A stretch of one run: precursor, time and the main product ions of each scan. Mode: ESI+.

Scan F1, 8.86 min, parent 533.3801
strong (>30%): 533.383
medium (5-30%): 299.196 487.273
weak (<5%): 90.976 184.079 219.099 472.960 477.393 495.387 506.196

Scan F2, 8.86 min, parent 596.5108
strong (>30%): 133.086 177.117 596.513
medium (5-30%): 86.106 141.167 150.132 192.135 572.675 578.519 580.495

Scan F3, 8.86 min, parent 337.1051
strong (>30%): 198.184 198.251 233.907 252.136 255.131 319.235 337.103
medium (5-30%): 100.081 111.117 280.123

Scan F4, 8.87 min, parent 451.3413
strong (>30%): 451.341
medium (5-30%): 113.061 143.935 161.121 203.084 239.147 308.085 367.281 372.048 423.165

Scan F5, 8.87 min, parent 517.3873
strong (>30%): 138.134 179.011 216.134 235.128 270.316 315.315 334.822 497.414 515.420 517.387

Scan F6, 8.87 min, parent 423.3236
strong (>30%): 76.037 121.103 135.114 135.130 147.119 162.903 189.086 200.201 253.084 354.652

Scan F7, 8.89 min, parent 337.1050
strong (>30%): 337.100
medium (5-30%): 90.978 99.043 184.170 270.969 302.700 320.297 326.917 335.180 335.236

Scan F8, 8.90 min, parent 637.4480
strong (>30%): 100.045 141.094 175.141 279.195 311.135 330.217 394.398 633.068 635.459 637.454

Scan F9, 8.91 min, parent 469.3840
strong (>30%): 469.387
medium (5-30%): 187.003 190.137 270.237 448.704
weak (<5%): 115.111 263.143 264.273 326.920 450.432

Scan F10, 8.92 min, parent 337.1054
strong (>30%): 337.106
medium (5-30%): 97.100 201.853 234.153 289.872 312.191 319.184 322.317 324.681 335.219

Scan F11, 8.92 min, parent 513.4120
strong (>30%): 175.112 513.407
medium (5-30%): 102.067 109.097 132.895 142.958 218.916 259.123 415.227 493.381

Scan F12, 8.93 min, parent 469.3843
strong (>30%): 469.385
medium (5-30%): 161.136 198.102 436.335 437.822 451.352 467.345
weak (<5%): 200.950 237.235 284.804

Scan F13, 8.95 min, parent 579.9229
strong (>30%): 115.111 137.103 164.926 173.149 185.137 214.153 269.717 571.903 577.435 579.923

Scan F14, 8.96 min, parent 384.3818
strong (>30%): 268.849 321.312 365.302 384.383
medium (5-30%): 121.101 216.924 311.306 313.150 366.367 368.340

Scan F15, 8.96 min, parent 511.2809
strong (>30%): 86.054 142.939 242.915 509.315 511.282
medium (5-30%): 113.027 160.945 229.153 239.165 489.810

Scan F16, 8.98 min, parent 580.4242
strong (>30%): 164.922 173.153 231.197 312.219 560.511 564.374 571.408 571.908 577.404 577.483

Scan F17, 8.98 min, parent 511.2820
strong (>30%): 142.938
medium (5-30%): 101.059 109.118 160.945 168.917 249.146 443.331 495.380 509.429 511.286

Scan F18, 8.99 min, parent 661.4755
strong (>30%): 109.068 250.182 293.144 403.244 495.265 592.492 593.487 647.455 658.478 659.473

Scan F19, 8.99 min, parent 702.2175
strong (>30%): 140.071 164.929 202.036 281.045 315.103 389.245 395.374 397.365 699.468 699.506

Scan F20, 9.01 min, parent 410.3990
strong (>30%): 410.402
medium (5-30%): 125.037 151.149 257.151 317.210 333.945 368.272 388.965 396.399 408.394

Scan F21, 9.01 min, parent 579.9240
strong (>30%): 164.920 578.406
medium (5-30%): 174.145 249.215 255.016 270.217 389.252 566.507 577.405 577.843

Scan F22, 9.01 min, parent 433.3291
strong (>30%): 111.860 121.103 133.083 149.059 190.908 195.123 319.181 416.265 431.260 433.326

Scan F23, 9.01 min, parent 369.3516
strong (>30%): 111.116 127.075 189.168 203.175 205.208 237.233 251.278 313.186 315.205 369.351

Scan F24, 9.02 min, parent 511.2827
strong (>30%): 142.938
medium (5-30%): 83.058 144.935 160.951 199.948 216.921 238.260 283.186 492.491 511.285

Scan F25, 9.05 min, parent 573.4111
strong (>30%): 317.173 573.412
medium (5-30%): 125.097 145.115 165.091 169.093 212.152 243.173 344.874 537.408

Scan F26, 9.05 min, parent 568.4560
strong (>30%): 109.068 133.099 164.923 167.106 213.119 277.182 295.132 295.192 296.196 413.378

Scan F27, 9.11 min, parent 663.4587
strong (>30%): 383.143 495.267 496.265 551.327 607.391 663.456
medium (5-30%): 440.204 563.383 647.614 661.507

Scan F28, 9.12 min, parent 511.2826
strong (>30%): 142.939 494.455
medium (5-30%): 85.884 160.948 250.253 251.256 464.449 476.439 495.461 511.284

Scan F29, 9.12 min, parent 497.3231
strong (>30%): 89.058 107.967 135.079 153.163 299.210 452.355 494.470 494.565 495.562 497.326

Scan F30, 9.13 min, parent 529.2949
strong (>30%): 275.165 511.287 527.429
medium (5-30%): 142.942 160.946 162.949 188.109 383.333 467.366 487.265

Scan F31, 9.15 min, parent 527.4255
strong (>30%): 527.430
medium (5-30%): 89.060 90.980 195.103 207.183 217.144 295.176 423.361 467.371 511.282

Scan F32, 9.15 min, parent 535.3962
strong (>30%): 535.396
medium (5-30%): 177.112 186.091 207.098 268.830 279.162 299.186 419.239 420.396 487.071

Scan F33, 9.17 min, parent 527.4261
strong (>30%): 527.426
medium (5-30%): 95.085 160.912 191.904 214.163 507.457 511.279 512.299 524.336 525.879

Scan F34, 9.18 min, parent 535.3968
strong (>30%): 145.127 211.188 284.857 320.870 408.827 434.899 504.751 532.033 533.327 535.391

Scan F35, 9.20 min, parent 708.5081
strong (>30%): 167.073 277.253 383.143 495.267 496.272 551.324 625.340 663.454 706.507 708.512

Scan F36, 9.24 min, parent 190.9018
strong (>30%): 109.076 149.929

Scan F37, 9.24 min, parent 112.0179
strong (>30%): 83.058 89.000 95.048 106.015 109.021

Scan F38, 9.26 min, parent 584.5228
strong (>30%): 280.265 423.377 566.510 567.516 582.445
medium (5-30%): 137.092 257.141 395.358 423.349 437.340

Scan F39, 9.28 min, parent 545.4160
strong (>30%): 261.145 545.414
medium (5-30%): 126.042 162.905 207.118 216.169 235.146 261.187 296.931 448.288

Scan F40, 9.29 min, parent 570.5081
strong (>30%): 101.071 134.000 139.110 147.081 236.065 298.086 515.794 537.974 552.490 568.448

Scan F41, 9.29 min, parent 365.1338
strong (>30%): 80.943 90.978 123.122 165.090 184.881 206.977 252.878 342.935 363.258 365.134

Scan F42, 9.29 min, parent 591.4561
strong (>30%): 105.069 107.090 151.874 237.990 258.882 307.190 352.812 555.357 588.814 589.428

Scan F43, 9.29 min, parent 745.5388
strong (>30%): 103.076 164.920 249.155 283.260 391.239 447.272 742.577 743.488 743.548 745.531

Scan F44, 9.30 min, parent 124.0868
strong (>30%): 124.087
medium (5-30%): 83.061

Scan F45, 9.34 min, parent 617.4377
strong (>30%): 97.069 109.097 133.122 147.117 158.961 179.179 273.262 333.166 615.420 617.439

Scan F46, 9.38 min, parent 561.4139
strong (>30%): 559.386 561.412
medium (5-30%): 112.076 158.964 158.989 221.226 321.270 355.243 541.869 559.624

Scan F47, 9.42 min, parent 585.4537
strong (>30%): 411.363
medium (5-30%): 181.129 187.095 213.108 299.244 353.286 412.365 412.763 413.373
weak (<5%): 159.121

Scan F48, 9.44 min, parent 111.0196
strong (>30%): 88.001 94.074 97.014 97.980 98.009 101.007 109.018
medium (5-30%): 99.923 102.111 109.033

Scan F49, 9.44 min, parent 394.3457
strong (>30%): 394.347
medium (5-30%): 90.978 107.084 145.102 158.963 190.936 246.969 251.164 276.270 282.901

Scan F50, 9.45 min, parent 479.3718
strong (>30%): 479.370
medium (5-30%): 107.968 126.033 133.085 190.895 238.250 297.836 418.747 435.355 465.411

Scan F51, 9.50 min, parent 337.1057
strong (>30%): 337.109
medium (5-30%): 133.975 168.033 173.127 190.914 198.193 201.024 206.021 296.154 335.164

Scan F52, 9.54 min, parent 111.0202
strong (>30%): 88.003 100.013

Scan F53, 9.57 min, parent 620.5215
strong (>30%): 618.442 620.523
medium (5-30%): 98.867 183.115 211.097 263.160 395.363 601.588 617.423 617.458

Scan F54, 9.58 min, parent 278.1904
strong (>30%): 117.072 118.070 178.081 179.086 191.086 193.098 203.106 205.105 218.928 278.188

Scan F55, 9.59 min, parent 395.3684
strong (>30%): 101.061 123.082 145.137 158.965 226.954
medium (5-30%): 184.138 191.901 284.817 345.099 367.209

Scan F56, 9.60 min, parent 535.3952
strong (>30%): 168.037 175.017 535.398
medium (5-30%): 184.889 262.257 284.807 366.778 517.353 532.411 533.419

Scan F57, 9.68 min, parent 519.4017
strong (>30%): 263.162 519.402
medium (5-30%): 183.941 195.201 208.135 226.950 324.044 358.048 391.774 517.439

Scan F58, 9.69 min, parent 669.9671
strong (>30%): 99.083 115.109 160.144 243.172 278.064 294.941 301.715 309.276 666.971 669.968

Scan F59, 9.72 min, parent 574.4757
strong (>30%): 140.066 190.903 238.904 247.197 263.173 324.806 342.772 395.370 397.971 560.564

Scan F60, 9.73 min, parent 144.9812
strong (>30%): 121.966 144.983
medium (5-30%): 103.956 129.066 131.964

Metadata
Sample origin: Homo sapiens
Mass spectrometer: maXis
Study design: Skin swabs from a single volunteer were collected at psoriasis lesions and at nearby healthy skin to compare skin metabolites. The design is a pilot observational comparison of lesional versus healthy skin, with blanks and empty swabs.
Run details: extract: ethanol-water (1:1); method: C18 reverse phase, ESI positive, maXis; clinical group: psoriasis; material: skin swab
Study: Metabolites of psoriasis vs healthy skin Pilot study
